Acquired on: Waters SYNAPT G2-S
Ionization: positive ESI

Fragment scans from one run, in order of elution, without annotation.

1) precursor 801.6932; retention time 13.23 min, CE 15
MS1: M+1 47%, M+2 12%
mass = 801.6914 563.8585 372.3682 726.2326 675.5670 767.9415 621.9991 518.1815 466.3374 339.0405 485.3452 533.2468 523.4761 582.1140 790.0405 199.7669 418.8507 554.8678 262.2152 110.9939 355.7302 167.0905 184.9414 288.2523 436.4617 680.5392 766.9155 709.8857 596.8291 691.1266 263.8867 331.0023 559.4692 605.3624 781.9787 374.7919
I = 100 15 15 13 13 12 11 10 10 10 10 9 9 9 9 8 8 8 8 8 8 7 7 7 7 7 7 7 7 7 7 7 7 7 7 6

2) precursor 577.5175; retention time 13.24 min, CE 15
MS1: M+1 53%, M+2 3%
mass = 577.5155 413.5094 278.8047 375.1231 421.2306 296.9515 357.1670 443.1928 557.9191 218.9818 347.1916 286.7960 346.1872 224.0315 348.0236 232.9666 361.9029 488.1822 499.3432 420.0250 387.1354 135.1165 351.0643 417.9699 487.2081 151.0470 161.1364 332.9240
I = 100 45 32 25 25 21 20 18 18 17 17 15 15 15 15 14 14 14 14 12 12 11 11 11 11 10 10 10

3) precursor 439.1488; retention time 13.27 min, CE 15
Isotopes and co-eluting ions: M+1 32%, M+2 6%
mass = 371.1603 371.1708 372.1610 361.1804 360.3211 204.1791 399.1889 366.7063 370.2287 371.4239 120.0924 371.6894 315.1607 322.2938 149.0951 255.1028 318.1592 373.1953 399.1773 373.1701 227.2031 338.7460 375.2322 383.1889
I = 100 37 36 34 31 27 24 22 22 20 18 16 15 15 14 14 14 14 13 13 12 12 12 12

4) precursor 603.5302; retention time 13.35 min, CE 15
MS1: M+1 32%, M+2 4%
mass = 603.5389 112.1123 248.2456 252.8790 140.0668 341.1433 579.1580 246.8962 354.8000 133.1044 368.7612 245.9004 561.2822 124.1184 445.8897 361.3303 509.8846 265.2534 298.9095 386.7895 566.1343 576.2883 222.2046 492.3502 135.1189 588.3618 172.9648 202.8864 245.1094 163.1501 372.1552 160.9012 242.9232 511.4687 121.1013 232.8949
I = 100 72 48 47 45 45 45 44 44 43 40 39 39 37 37 36 36 35 35 35 35 35 33 33 32 32 31 31 31 29 29 28 28 28 27 27

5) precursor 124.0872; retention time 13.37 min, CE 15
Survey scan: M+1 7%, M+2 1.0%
mass = 111.0952 116.9109 103.9813 122.0333 100.9456 111.8485 106.0981 108.9750 113.0902 121.8315 110.9094 114.0268
I = 100 97 81 61 59 57 53 46 46 41 38 38

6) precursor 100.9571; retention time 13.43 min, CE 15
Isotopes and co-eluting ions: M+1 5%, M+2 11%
mass = 100.9594 101.0691
I = 100 78

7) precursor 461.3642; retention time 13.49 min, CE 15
mass = 321.2113 210.8670 187.9752 260.8475 339.7679 365.9750 344.9629 262.0632 381.7017 305.0240 111.0740 237.0267 347.7289 380.0338 182.0799 234.0716 320.3971 265.8333 281.1004 314.1375 357.2228 258.9642 319.1951 217.0553 410.7136 432.1966 216.8964 301.0187 315.7934 273.9574 323.7812 238.8573 160.9248 255.1654 341.8265 354.8503
I = 100 57 44 38 37 37 36 34 34 31 30 30 30 30 29 28 28 26 26 26 26 24 24 23 23 23 22 22 22 21 21 21 20 20 20 20

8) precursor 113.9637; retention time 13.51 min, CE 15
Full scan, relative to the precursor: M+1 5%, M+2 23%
mass = 101.0231
I = 100

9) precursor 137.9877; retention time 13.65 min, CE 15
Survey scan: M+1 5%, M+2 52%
mass = 134.0133 131.0498 121.0143 128.9209
I = 100 95 84 68

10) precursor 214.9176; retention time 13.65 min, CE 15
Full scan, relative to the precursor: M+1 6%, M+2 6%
mass = 134.9535 113.9626 136.9280 100.9331 141.0125 135.9396 116.9331 176.0527 153.9240 134.9439 151.9188 118.9220 133.9106 161.9132 132.9028 106.9564 159.9583 176.9048 167.9179 102.9388 112.9668 131.9346 132.9557 133.9037 163.9718 151.8675 134.9588
I = 100 84 76 68 59 55 53 53 50 46 46 44 42 40 40 38 38 38 36 34 34 34 34 34 34 32 16

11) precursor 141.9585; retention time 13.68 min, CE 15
mass = 102.0118 102.4549
I = 100 61

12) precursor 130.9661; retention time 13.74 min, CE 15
mass = 113.9654
I = 100

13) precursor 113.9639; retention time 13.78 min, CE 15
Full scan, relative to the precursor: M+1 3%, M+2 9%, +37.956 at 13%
mass = 111.0445 103.1776 111.2815 107.4456 103.5752
I = 100 50 49 44 41

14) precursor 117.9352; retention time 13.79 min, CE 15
mass = 103.7601
I = 100

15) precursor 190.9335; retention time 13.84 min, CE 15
mass = 138.9430 135.0455 140.1805 132.9041 182.9837 182.1254 105.9624 174.0345 133.1396 105.8974 112.9582 102.9436 127.0142 101.9708 131.0812 133.9135 168.9270 113.9067
I = 100 78 78 77 74 59 56 54 43 41 41 35 33 31 30 28 28 26

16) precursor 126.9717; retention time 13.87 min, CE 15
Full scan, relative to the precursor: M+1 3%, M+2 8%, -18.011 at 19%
mass = 104.9115
I = 100

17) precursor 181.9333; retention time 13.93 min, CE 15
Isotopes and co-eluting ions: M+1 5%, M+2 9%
mass = 140.0856 121.9561
I = 100 76

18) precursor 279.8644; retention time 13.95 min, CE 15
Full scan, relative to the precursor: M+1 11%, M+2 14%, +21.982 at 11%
mass = 198.9332 200.9259 201.0454 221.9452 157.8952 202.0502 241.9224 120.9532 201.8551 161.9269 200.9317 151.9024 177.8667 183.7916 177.8871 204.9055 182.8476 240.9046 133.9053 172.8651 232.8378 173.0552 197.9132 233.9078 128.0498 209.8774 249.9750 180.9219 201.8894 161.8740 200.8878 129.0683 214.9226 218.8202 182.8386 128.8738
I = 100 76 49 39 35 35 30 26 26 25 24 24 23 23 20 18 18 18 17 17 17 16 16 16 15 15 15 15 15 14 14 13 13 13 11 11

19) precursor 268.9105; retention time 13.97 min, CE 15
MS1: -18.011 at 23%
mass = 148.9221 132.9062 200.8743 149.9056 216.9155 150.9156 184.9455 166.9336 112.8985 164.9254 209.8962 167.9135 226.9368 228.8607 190.8656 192.8688 199.8687 199.7966 188.2359 191.2327 184.9404 231.9498 149.1087 192.8789 230.8786 210.8792 212.9473 267.2802 189.1247 204.8701 133.1396 194.9059 218.9757 134.9057 180.9163 182.9352
I = 100 93 93 91 88 74 66 64 63 42 41 39 39 39 37 37 37 34 33 31 28 27 26 26 26 26 25 25 24 24 23 23 22 21 21 21

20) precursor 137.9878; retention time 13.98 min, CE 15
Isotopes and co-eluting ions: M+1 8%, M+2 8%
mass = 100.9554 116.9708
I = 100 78

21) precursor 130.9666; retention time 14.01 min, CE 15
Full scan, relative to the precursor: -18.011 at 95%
mass = 113.9638
I = 100

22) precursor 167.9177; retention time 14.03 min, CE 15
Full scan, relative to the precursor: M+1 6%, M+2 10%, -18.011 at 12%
mass = 131.8492 112.9565 117.0407 165.9287 102.9898 102.9183 139.9607 117.0541 100.9822 125.9645 162.8392 114.8614
I = 100 83 72 72 57 47 42 40 32 32 32 30

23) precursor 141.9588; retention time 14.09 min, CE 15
mass = 102.0122
I = 100

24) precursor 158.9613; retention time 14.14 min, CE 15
mass = 143.0763
I = 100

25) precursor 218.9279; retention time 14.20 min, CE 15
mass = 136.9309 118.9200 130.9072 141.9107 133.9218 121.0213 133.9125 151.9248 170.9908 132.9026 179.0841 201.0496 153.8830 120.9525 138.9324 162.9785
I = 100 76 46 41 40 34 31 29 29 27 26 24 23 21 21 21

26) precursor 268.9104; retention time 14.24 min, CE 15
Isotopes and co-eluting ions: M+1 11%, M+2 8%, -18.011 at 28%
mass = 210.8772 181.8913 222.8821 148.9227 212.8847 206.1849 150.9132 166.9348 246.8160 164.9303 187.8822 232.1429 137.0593 208.8846 233.8475 135.9078 172.8622 246.9055 256.9932 103.8633 147.0915 165.0223 192.8700 148.0962 159.9461 210.9265 248.0472 149.9246 173.0209 193.0853 143.8602 186.8951 191.1404 211.9427 245.8292 249.8671
I = 100 61 57 53 43 38 33 29 29 28 27 27 27 26 26 25 24 23 22 21 21 21 20 19 19 18 18 18 18 18 17 16 16 16 16 16

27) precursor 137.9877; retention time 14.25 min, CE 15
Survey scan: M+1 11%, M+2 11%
mass = 103.0099
I = 100

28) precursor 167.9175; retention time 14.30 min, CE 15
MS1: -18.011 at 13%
mass = 161.9935 165.9403 135.1813 125.9052 135.8908 105.9619
I = 100 97 69 52 52 48

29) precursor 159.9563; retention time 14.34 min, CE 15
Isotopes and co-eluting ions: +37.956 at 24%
mass = 103.0063
I = 100

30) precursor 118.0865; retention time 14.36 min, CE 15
mass = 107.6729 105.4911 112.2840 115.5720 104.9513
I = 100 96 88 73 65

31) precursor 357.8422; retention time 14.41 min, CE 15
mass = 225.8504 171.8557 191.8452 259.8390 264.9931 266.3010 210.0760 299.8215 279.8654 262.8614 266.8014 293.8564 257.8046 304.8599 172.8664 269.8373 209.8746 233.8489 274.8620 277.8386 251.8704 269.0060 282.7852
I = 100 88 88 67 67 67 56 56 52 46 42 38 35 35 33 33 31 31 31 31 29 29 29

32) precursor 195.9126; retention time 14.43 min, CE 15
mass = 120.9541 156.9726 138.9644 116.9283 180.0508 164.9050 100.8628 145.9675 150.1914 158.8294 163.8972 183.8086 127.9719 145.0005 177.9008 184.9668 118.8981 122.9524 127.0333 140.9607 146.9749 165.9123 168.0577 122.9633 125.8348
I = 100 66 64 61 55 45 38 32 32 32 32 31 28 26 24 23 23 22 22 17 17 17 17 16 16

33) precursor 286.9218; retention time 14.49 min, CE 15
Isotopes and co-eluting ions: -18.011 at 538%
mass = 209.8745 227.8822 211.8686 250.8988 268.9182 212.8689 210.8754 197.0297 210.8698 245.8903 228.8824 135.9511 270.9073 150.9155 243.8939 115.1016 127.9906 259.2216 192.8681 245.1554 149.9076 168.9263
I = 100 13 12 10 10 9 9 8 7 7 6 5 5 5 5 5 4 4 4 4 4 4

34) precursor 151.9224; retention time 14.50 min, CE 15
mass = 112.8345 135.0326 129.9563 117.6681 105.6821 112.5068
I = 100 71 51 47 41 33

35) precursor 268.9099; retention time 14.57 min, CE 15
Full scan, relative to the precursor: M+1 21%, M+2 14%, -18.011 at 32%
mass = 132.9046 210.8813 149.9072 166.9344 228.8952 115.0358 224.8745 212.8704 152.0747 157.1015 142.8531 230.8822 183.8061 180.9255 214.8549 218.8909 266.2593 206.1825 214.9728 118.9958 126.0892 175.2159 191.9258 242.7381 149.9236 161.9009 206.8378 220.9317 245.8259 131.9567 146.0650 205.8719 120.9539 145.0509 198.9315 211.8832
I = 100 98 53 51 43 34 33 32 30 28 26 25 23 22 22 20 20 19 19 17 17 17 17 17 16 16 16 16 16 16 16 16 15 15 15 15

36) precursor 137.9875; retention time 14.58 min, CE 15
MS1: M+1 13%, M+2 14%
mass = 106.5838 103.0606 120.6308
I = 100 43 40

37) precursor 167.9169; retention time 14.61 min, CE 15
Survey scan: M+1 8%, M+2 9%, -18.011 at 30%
mass = 153.0735 153.0680 154.0707 130.0084
I = 100 84 75 64

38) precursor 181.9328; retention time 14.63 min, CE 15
mass = 130.9074 126.9957 132.8937 132.9034
I = 100 67 59 56

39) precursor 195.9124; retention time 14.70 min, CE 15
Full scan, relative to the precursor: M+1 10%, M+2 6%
mass = 138.9661 118.9203 138.9626 120.9526 176.9819 123.1488 145.9463 138.9513 165.1574 136.9211 134.8963 156.9730 108.0499 119.0983 144.8424 181.0109 156.8004 116.9330 169.1898 122.9657 185.0364 194.2120 130.9067 183.0988
I = 100 94 65 65 53 45 44 41 40 39 38 38 35 35 34 34 31 31 28 26 23 23 22 22

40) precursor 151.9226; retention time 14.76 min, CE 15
mass = 130.9248 149.9643 118.9711
I = 100 95 71
